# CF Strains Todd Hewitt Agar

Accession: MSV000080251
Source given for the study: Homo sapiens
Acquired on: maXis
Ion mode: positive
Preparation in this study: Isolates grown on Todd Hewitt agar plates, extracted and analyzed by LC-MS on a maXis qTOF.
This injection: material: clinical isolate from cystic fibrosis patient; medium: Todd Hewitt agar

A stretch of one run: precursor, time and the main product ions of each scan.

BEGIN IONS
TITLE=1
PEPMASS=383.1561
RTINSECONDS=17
203.075 100
140.082 44
194.042 27
110.084 16
187.125 16
96.088 13
192.065 13
204.082 13
176.085 11
196.040 11
52.027 9
195.093 9
286.174 9
239.197 8
END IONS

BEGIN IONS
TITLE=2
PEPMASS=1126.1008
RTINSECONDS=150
205.098 100
188.071 50
206.096 24
922.007 22
209.082 15
159.092 15
690.178 15
943.998 15
189.076 14
203.047 14
445.206 13
778.169 13
227.083 12
626.529 12
END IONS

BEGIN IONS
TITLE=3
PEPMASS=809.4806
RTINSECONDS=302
473.278 100
474.280 40
342.179 18
360.194 16
140.072 16
207.086 13
314.176 12
475.284 12
520.234 12
583.333 12
274.136 12
648.336 12
728.238 12
806.358 12
END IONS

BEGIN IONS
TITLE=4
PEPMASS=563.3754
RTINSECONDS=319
563.374 100
168.008 18
344.035 17
153.060 16
239.119 16
322.028 16
131.001 16
116.071 16
229.155 16
433.717 16
346.166 15
417.660 15
167.094 14
256.036 14
END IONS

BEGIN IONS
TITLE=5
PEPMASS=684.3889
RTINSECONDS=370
270.185 100
271.187 25
437.186 15
END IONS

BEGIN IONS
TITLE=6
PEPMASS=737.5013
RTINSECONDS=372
737.504 100
437.194 57
438.201 20
118.093 19
236.092 14
411.008 12
712.357 11
163.897 11
596.923 11
204.063 11
234.172 11
108.084 10
156.080 10
437.286 10
END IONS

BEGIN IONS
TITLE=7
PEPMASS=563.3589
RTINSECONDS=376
294.180 100
292.166 90
295.187 20
293.173 15
310.180 8
358.231 8
397.082 8
84.079 8
204.020 7
229.155 7
423.167 7
420.281 7
313.202 7
358.976 7
END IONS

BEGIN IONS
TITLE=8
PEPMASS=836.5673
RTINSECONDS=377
294.182 100
292.166 26
295.186 23
565.372 7
563.354 7
293.169 7
END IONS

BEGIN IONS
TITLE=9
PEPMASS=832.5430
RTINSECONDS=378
294.181 100
292.168 69
563.360 36
565.374 25
564.365 21
295.184 19
561.349 16
312.188 14
272.200 13
272.236 10
293.166 8
294.242 7
192.152 6
425.751 6
END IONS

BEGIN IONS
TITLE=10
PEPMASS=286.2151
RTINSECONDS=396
286.214 100
159.067 83
172.074 50
184.073 37
284.197 31
160.072 20
185.083 19
198.090 18
173.080 17
158.059 10
183.068 9
186.088 8
212.114 8
200.103 7
END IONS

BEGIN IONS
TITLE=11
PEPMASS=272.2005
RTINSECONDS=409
159.068 100
172.076 65
184.073 50
272.200 37
186.091 23
185.083 21
146.061 21
130.068 20
104.032 14
86.061 13
187.110 13
237.956 12
109.989 12
154.065 12
END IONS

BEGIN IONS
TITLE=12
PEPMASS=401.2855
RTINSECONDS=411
401.286 100
119.085 11
109.099 9
86.096 8
130.999 8
242.987 8
120.085 7
218.003 7
263.111 7
311.201 7
276.869 7
124.113 7
145.054 7
143.900 6
END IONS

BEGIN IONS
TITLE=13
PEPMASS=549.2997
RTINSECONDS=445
379.169 100
380.173 27
233.111 25
381.172 12
133.084 8
250.100 8
192.858 8
319.226 7
131.090 6
171.080 6
235.286 6
104.992 6
274.956 6
379.247 6
END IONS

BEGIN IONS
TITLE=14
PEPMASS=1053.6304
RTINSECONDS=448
549.301 100
550.307 25
455.293 22
472.759 15
527.312 10
551.310 8
561.294 8
624.268 8
822.305 8
379.173 8
550.054 8
607.266 8
549.364 8
666.410 8
END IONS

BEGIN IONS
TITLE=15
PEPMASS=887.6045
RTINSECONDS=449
455.299 100
456.299 29
457.304 10
END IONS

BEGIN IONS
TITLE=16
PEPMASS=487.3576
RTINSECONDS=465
487.356 100
283.062 14
176.070 13
143.995 12
164.917 12
329.697 12
485.118 12
139.074 12
316.770 11
282.975 10
136.075 10
371.168 10
358.871 10
154.940 10
END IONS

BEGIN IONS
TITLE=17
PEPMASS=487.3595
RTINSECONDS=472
487.360 100
303.139 16
191.170 14
386.462 14
253.726 14
197.078 14
356.284 12
229.107 10
175.034 10
283.259 10
371.153 10
202.105 9
174.020 9
210.978 8
END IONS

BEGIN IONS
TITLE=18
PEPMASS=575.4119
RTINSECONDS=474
379.168 100
575.417 64
380.172 29
453.868 16
118.085 14
526.953 14
129.106 14
323.904 13
331.001 13
485.131 13
496.316 12
242.145 12
233.111 11
449.200 11
END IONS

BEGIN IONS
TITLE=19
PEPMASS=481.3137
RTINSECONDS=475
481.311 100
293.175 25
168.008 18
369.256 18
223.069 13
273.068 13
240.959 13
407.284 13
371.184 12
195.121 12
184.126 12
345.227 12
135.006 11
238.945 11
END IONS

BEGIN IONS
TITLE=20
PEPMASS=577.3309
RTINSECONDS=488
379.171 100
407.202 45
380.170 35
408.199 29
233.115 22
149.019 17
577.338 17
380.270 11
207.931 10
503.325 10
379.220 10
467.852 10
269.049 10
104.991 9
END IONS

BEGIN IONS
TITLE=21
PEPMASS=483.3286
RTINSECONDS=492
483.327 100
295.189 33
109.080 17
212.141 14
165.927 12
466.761 12
298.062 11
361.232 11
193.116 11
167.055 11
371.207 11
267.168 10
268.319 10
132.079 10
END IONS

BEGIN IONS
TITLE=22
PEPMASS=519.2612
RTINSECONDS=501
519.258 100
517.303 17
251.041 15
304.990 15
363.166 15
467.199 14
304.862 14
517.345 14
153.018 13
446.012 12
365.066 12
165.924 11
193.024 11
222.915 11
END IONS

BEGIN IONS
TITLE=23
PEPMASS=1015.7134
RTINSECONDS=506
685.433 100
686.436 52
687.445 25
355.270 8
688.446 8
355.295 7
496.818 6
181.945 5
340.828 5
354.265 5
519.267 5
685.096 5
260.006 5
527.095 5
END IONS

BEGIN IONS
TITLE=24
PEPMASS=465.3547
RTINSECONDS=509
465.351 100
368.351 21
311.293 17
353.222 7
65.927 6
332.913 5
128.120 5
446.285 5
148.976 5
166.989 5
208.129 5
226.048 5
175.037 5
381.837 5
END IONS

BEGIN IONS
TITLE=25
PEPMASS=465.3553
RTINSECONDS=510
465.354 100
353.225 20
311.297 10
368.353 7
102.091 6
350.266 4
164.935 4
393.305 4
192.059 4
204.955 4
145.970 4
227.968 4
312.307 4
218.844 3
END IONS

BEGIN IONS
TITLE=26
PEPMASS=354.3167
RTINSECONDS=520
172.075 100
159.068 70
190.102 41
99.074 39
186.091 38
200.134 36
295.138 36
97.041 30
312.194 30
127.078 27
230.134 27
173.080 26
274.245 25
154.001 25
END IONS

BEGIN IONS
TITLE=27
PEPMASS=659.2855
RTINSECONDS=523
659.286 100
607.387 24
495.265 16
551.330 12
519.427 12
322.249 11
583.249 11
495.349 10
268.954 10
439.196 10
397.272 10
236.052 10
402.368 9
133.096 9
END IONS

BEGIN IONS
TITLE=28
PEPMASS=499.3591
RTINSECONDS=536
499.360 100
496.361 16
184.890 14
387.135 14
285.811 14
184.979 14
452.179 13
444.334 13
497.291 13
146.018 12
497.353 12
401.185 11
336.222 11
340.688 11
END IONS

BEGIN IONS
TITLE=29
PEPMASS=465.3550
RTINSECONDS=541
465.353 100
353.244 19
355.081 13
447.306 13
447.344 11
184.914 11
174.015 10
197.078 10
345.312 10
463.297 9
363.132 9
375.247 9
353.218 9
176.069 9
END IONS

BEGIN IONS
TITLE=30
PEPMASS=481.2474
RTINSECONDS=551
481.247 100
425.185 30
275.080 13
390.070 11
329.105 10
447.298 10
334.159 10
447.373 10
248.086 9
426.175 9
235.056 9
309.125 9
388.231 9
399.189 8
END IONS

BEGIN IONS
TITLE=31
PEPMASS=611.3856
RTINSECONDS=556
611.383 100
87.046 36
200.123 32
327.228 27
381.297 25
203.129 24
399.229 23
89.067 21
113.135 21
200.954 20
267.994 19
133.082 19
273.114 19
117.091 17
END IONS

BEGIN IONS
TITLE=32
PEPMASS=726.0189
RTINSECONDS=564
685.435 100
686.436 66
687.444 16
144.079 8
663.453 7
244.167 7
200.123 6
175.071 6
215.140 6
81.068 6
233.174 6
688.440 6
389.248 6
243.170 6
END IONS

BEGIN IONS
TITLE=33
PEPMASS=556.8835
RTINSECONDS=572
553.411 100
464.710 79
353.816 70
164.917 67
554.373 67
284.813 66
553.832 66
351.803 64
425.287 64
385.189 62
235.158 60
423.915 60
406.742 57
283.262 55
END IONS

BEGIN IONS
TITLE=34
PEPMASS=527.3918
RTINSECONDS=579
527.392 100
509.266 8
184.888 7
243.846 7
242.845 6
189.131 6
525.412 6
485.337 6
310.773 5
229.965 5
333.023 5
340.226 5
384.909 5
488.882 5
END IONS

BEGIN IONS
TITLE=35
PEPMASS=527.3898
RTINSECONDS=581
527.388 100
184.892 10
162.049 9
494.126 8
257.150 8
193.046 7
162.916 7
190.917 7
203.180 7
473.397 7
283.260 6
525.347 6
174.976 6
242.875 6
END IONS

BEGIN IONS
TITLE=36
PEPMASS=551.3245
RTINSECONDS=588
551.323 100
381.260 24
163.107 13
363.251 12
176.067 12
549.361 11
428.327 11
166.994 11
184.887 10
211.128 10
471.096 9
212.089 9
419.116 9
301.145 9
END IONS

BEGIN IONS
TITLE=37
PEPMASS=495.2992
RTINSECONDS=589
495.297 100
236.059 12
493.229 11
139.107 11
189.010 10
396.377 10
326.040 10
452.293 9
330.238 9
301.159 9
287.180 9
310.829 9
90.972 8
147.183 8
END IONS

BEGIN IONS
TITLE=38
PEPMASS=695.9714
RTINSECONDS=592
203.126 100
551.505 99
87.045 98
200.124 84
413.267 81
552.509 74
664.457 66
261.168 64
233.173 61
553.512 61
229.141 58
591.359 53
211.988 50
414.268 42
END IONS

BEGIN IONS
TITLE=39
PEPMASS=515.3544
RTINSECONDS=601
515.355 100
469.311 22
260.167 18
513.419 16
253.106 16
180.871 14
285.825 13
479.360 13
513.330 13
87.040 12
284.811 12
288.199 12
350.083 12
175.039 12
END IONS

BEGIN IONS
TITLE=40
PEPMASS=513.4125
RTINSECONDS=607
513.412 100
511.407 23
184.887 21
510.325 17
132.105 17
80.946 15
426.786 15
157.081 14
255.233 14
243.183 14
411.266 14
482.473 14
301.045 13
129.056 13
END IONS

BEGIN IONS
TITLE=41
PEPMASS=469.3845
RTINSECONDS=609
469.387 100
466.371 16
121.096 13
285.811 13
177.071 12
272.970 12
467.353 12
124.983 11
421.349 11
161.014 11
293.008 10
182.892 10
430.045 10
466.530 10
END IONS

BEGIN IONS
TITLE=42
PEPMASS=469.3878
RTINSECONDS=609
469.389 100
81.015 15
140.909 14
443.151 14
334.986 13
467.321 13
428.296 12
90.976 12
212.194 12
466.370 12
425.302 12
159.081 11
165.084 11
184.886 11
END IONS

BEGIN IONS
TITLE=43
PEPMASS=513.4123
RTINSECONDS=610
513.413 100
469.314 12
204.905 10
309.109 10
95.083 10
491.313 9
184.893 9
383.161 9
476.316 9
227.105 8
151.097 8
284.811 8
286.222 8
496.314 8
END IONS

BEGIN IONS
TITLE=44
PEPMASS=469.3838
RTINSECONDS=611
469.385 100
184.889 24
284.816 21
148.930 16
126.061 15
205.112 15
154.079 14
271.248 13
254.252 13
298.979 12
228.202 11
281.282 11
178.906 11
466.356 11
END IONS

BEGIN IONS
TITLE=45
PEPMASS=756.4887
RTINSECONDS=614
756.491 100
200.121 63
754.011 52
754.510 42
233.173 38
261.166 35
145.084 34
258.165 33
264.182 31
171.098 30
87.045 28
229.144 28
226.952 28
243.154 27
END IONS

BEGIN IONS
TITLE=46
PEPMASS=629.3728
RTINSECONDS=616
629.375 100
226.964 17
345.760 15
157.155 15
507.357 14
302.223 13
254.883 13
410.879 13
625.913 13
627.411 12
242.284 12
132.102 12
155.014 12
459.382 12
END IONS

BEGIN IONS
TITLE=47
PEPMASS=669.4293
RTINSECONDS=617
629.371 100
284.810 34
630.377 32
311.293 22
302.824 22
261.178 21
156.095 18
234.160 18
287.686 16
445.366 15
229.146 14
330.998 14
122.976 14
148.932 13
END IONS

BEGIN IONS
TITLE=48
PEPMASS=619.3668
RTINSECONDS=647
619.368 100
617.404 32
617.589 19
559.520 18
175.026 16
577.573 15
386.992 15
415.750 15
616.581 14
511.252 14
305.755 14
382.169 13
617.446 13
581.296 12
END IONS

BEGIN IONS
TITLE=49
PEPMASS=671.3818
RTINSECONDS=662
671.383 100
226.950 23
202.991 18
669.430 16
263.276 14
330.004 13
284.814 13
509.208 13
313.204 12
335.971 12
367.048 11
227.093 11
333.349 11
407.176 11
END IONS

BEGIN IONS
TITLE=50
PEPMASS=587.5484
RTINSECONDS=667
587.549 100
459.331 9
158.970 7
216.921 7
113.006 7
239.243 6
222.144 6
585.160 6
90.976 6
107.964 6
156.949 6
395.880 6
216.950 5
322.264 5
END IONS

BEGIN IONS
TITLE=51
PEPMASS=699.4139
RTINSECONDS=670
699.412 100
226.951 14
90.972 8
589.316 7
184.887 6
645.359 6
333.211 5
87.045 5
164.007 5
491.223 5
295.846 5
142.091 4
641.214 4
697.478 4
END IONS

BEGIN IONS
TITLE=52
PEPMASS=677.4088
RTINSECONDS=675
677.408 100
270.989 16
80.948 14
287.989 13
675.477 13
250.912 13
200.956 13
336.944 13
475.901 13
273.202 13
277.948 12
413.223 12
650.915 12
618.410 12
END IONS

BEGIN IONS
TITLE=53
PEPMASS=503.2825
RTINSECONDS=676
503.285 100
176.064 27
252.870 26
501.423 26
431.849 22
174.057 20
216.916 18
458.276 18
221.147 17
162.073 17
457.004 17
137.054 16
184.890 16
459.276 16
END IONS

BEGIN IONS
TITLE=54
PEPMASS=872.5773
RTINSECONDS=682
872.575 100
870.593 49
229.139 42
200.121 38
261.170 34
203.130 32
374.262 31
258.161 29
287.180 26
430.910 26
159.135 26
692.823 25
580.892 22
235.155 22
END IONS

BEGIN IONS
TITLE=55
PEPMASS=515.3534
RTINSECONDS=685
515.348 100
175.032 18
176.065 16
156.992 13
162.047 12
401.223 12
184.886 11
171.038 11
80.948 10
427.270 10
473.379 10
252.877 10
107.967 10
244.970 10
END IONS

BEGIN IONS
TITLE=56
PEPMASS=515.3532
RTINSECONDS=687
515.357 100
175.031 39
176.065 36
184.889 21
90.974 20
175.953 19
513.448 16
291.087 15
107.969 15
469.275 14
132.995 14
176.032 14
226.955 14
202.919 13
END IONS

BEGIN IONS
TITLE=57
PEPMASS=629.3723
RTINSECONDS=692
629.373 100
226.947 19
107.970 13
158.963 13
177.070 12
344.729 12
313.203 12
507.885 11
551.314 11
532.989 10
626.763 10
184.887 10
627.525 9
163.033 9
END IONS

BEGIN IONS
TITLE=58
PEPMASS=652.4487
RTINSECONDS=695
495.268 100
607.395 50
551.330 45
552.335 42
226.952 37
176.064 26
496.274 26
608.376 24
497.270 24
158.822 18
91.065 18
367.326 17
192.928 16
304.977 15
END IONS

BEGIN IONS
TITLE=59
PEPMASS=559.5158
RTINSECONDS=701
559.514 100
90.978 21
226.950 16
158.966 15
218.914 13
216.921 10
457.273 10
515.320 10
516.335 9
518.314 9
516.975 9
106.966 9
163.003 9
353.229 9
END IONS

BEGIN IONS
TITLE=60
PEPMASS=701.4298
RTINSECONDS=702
701.429 100
226.952 17
365.746 7
698.950 7
158.962 7
537.294 5
158.024 5
176.065 5
198.921 5
106.950 5
309.824 5
644.354 5
496.325 5
590.939 4
END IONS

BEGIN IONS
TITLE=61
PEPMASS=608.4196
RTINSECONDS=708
608.423 100
605.401 8
205.919 4
216.922 4
490.960 4
205.041 3
320.860 3
367.986 3
316.152 3
338.955 3
342.213 3
200.957 3
281.162 3
372.162 3
END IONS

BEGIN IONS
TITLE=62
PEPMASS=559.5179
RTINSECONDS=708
559.515 100
218.916 25
216.923 15
226.952 13
422.897 12
143.019 12
256.973 11
513.465 11
493.946 11
493.235 10
540.964 10
176.040 10
227.956 9
296.007 9
END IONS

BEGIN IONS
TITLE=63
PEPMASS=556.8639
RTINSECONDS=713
226.951 100
216.920 76
99.083 45
417.008 35
507.834 35
258.170 34
200.952 33
418.060 33
554.914 33
158.972 32
227.255 32
554.428 31
294.933 31
175.036 30
END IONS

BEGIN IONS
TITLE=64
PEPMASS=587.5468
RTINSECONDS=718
587.545 100
474.310 67
475.323 22
80.948 19
585.528 19
474.402 17
284.823 16
177.097 15
530.371 15
243.942 15
531.389 14
384.873 14
239.144 13
585.601 12
END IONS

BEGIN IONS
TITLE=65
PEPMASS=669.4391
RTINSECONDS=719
669.441 100
226.952 45
474.312 24
158.964 24
465.367 18
586.449 17
227.956 16
517.017 16
218.920 15
216.922 14
157.126 14
233.179 14
262.938 14
184.893 13
END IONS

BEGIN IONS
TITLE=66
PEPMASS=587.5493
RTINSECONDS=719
587.552 100
474.311 39
226.948 34
530.372 29
531.368 20
216.920 19
285.043 19
162.053 18
190.907 17
384.847 17
475.404 17
176.064 16
90.976 16
181.947 16
END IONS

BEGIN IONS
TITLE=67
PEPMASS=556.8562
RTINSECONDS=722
554.349 100
226.947 92
352.894 76
176.060 73
554.849 70
217.925 68
383.258 68
553.843 64
421.048 63
310.253 61
454.047 61
181.957 60
237.130 60
252.958 58
END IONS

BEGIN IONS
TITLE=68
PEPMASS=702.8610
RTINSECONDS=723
226.948 100
645.358 23
255.974 19
216.923 17
312.937 15
389.169 15
90.979 15
646.364 15
218.914 14
440.142 14
161.818 14
210.046 14
156.960 14
200.951 14
END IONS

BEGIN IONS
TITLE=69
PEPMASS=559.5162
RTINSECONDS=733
559.515 100
226.950 39
216.916 21
148.934 20
158.963 20
515.318 14
190.966 13
446.952 13
523.207 12
218.917 12
107.961 12
174.054 12
218.961 11
220.957 11
END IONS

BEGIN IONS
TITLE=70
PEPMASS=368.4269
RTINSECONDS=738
368.428 100
163.000 23
175.030 17
66.068 16
309.221 15
325.331 14
256.309 13
337.151 12
147.006 12
350.330 10
324.325 9
349.334 9
347.086 9
176.068 8
END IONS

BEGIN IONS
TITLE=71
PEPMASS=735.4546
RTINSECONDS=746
735.452 100
226.951 66
158.964 35
176.064 17
135.004 15
163.001 15
203.122 15
362.931 15
293.935 14
666.997 14
649.017 14
679.045 14
242.926 13
293.203 13
END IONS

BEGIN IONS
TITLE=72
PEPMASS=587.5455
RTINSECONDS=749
587.547 100
521.431 10
255.931 10
460.280 9
190.947 9
242.278 9
531.489 9
384.051 8
546.428 8
312.051 8
243.958 8
460.319 8
158.962 8
175.036 8
END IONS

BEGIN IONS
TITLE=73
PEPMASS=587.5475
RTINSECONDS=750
587.546 100
216.922 19
176.068 19
459.327 19
226.951 16
158.962 14
178.903 13
268.876 13
318.879 13
162.073 13
217.927 12
161.012 12
268.902 12
585.537 12
END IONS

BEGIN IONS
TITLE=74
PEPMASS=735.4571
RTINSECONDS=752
226.952 100
735.467 77
242.275 27
229.137 26
362.921 24
158.966 23
481.888 21
186.127 20
532.302 19
499.827 19
382.083 19
162.047 18
286.013 18
732.438 18
END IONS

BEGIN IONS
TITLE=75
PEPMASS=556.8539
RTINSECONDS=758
158.962 100
226.948 86
218.916 42
216.919 40
273.891 40
226.053 36
162.053 33
553.628 32
130.957 31
226.029 31
58.080 30
176.066 30
281.894 30
553.844 29
END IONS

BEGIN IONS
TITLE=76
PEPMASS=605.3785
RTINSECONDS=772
537.395 100
603.408 24
538.395 17
539.397 15
534.908 13
251.148 13
472.878 12
551.294 11
547.050 11
490.456 10
538.777 10
161.016 10
214.987 10
336.940 10
END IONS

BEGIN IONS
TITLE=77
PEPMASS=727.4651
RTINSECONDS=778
685.432 100
686.436 39
687.437 12
727.461 5
END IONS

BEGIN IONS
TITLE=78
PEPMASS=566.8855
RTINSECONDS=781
226.950 100
158.960 35
90.974 17
218.925 16
202.990 15
564.334 15
426.324 14
282.275 14
258.228 13
363.926 13
318.870 13
117.903 12
133.095 12
216.985 12
END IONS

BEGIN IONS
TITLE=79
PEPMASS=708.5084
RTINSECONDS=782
607.387 100
551.325 99
495.264 73
663.451 70
608.391 53
664.453 42
552.327 36
496.273 23
609.397 13
665.461 13
553.320 7
705.444 6
200.954 6
312.039 6
END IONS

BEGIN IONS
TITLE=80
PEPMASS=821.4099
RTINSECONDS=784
685.434 100
686.437 43
687.448 16
156.140 6
226.949 6
478.825 5
157.084 5
287.178 5
160.137 4
687.513 4
688.444 4
158.967 4
663.842 4
684.025 4
END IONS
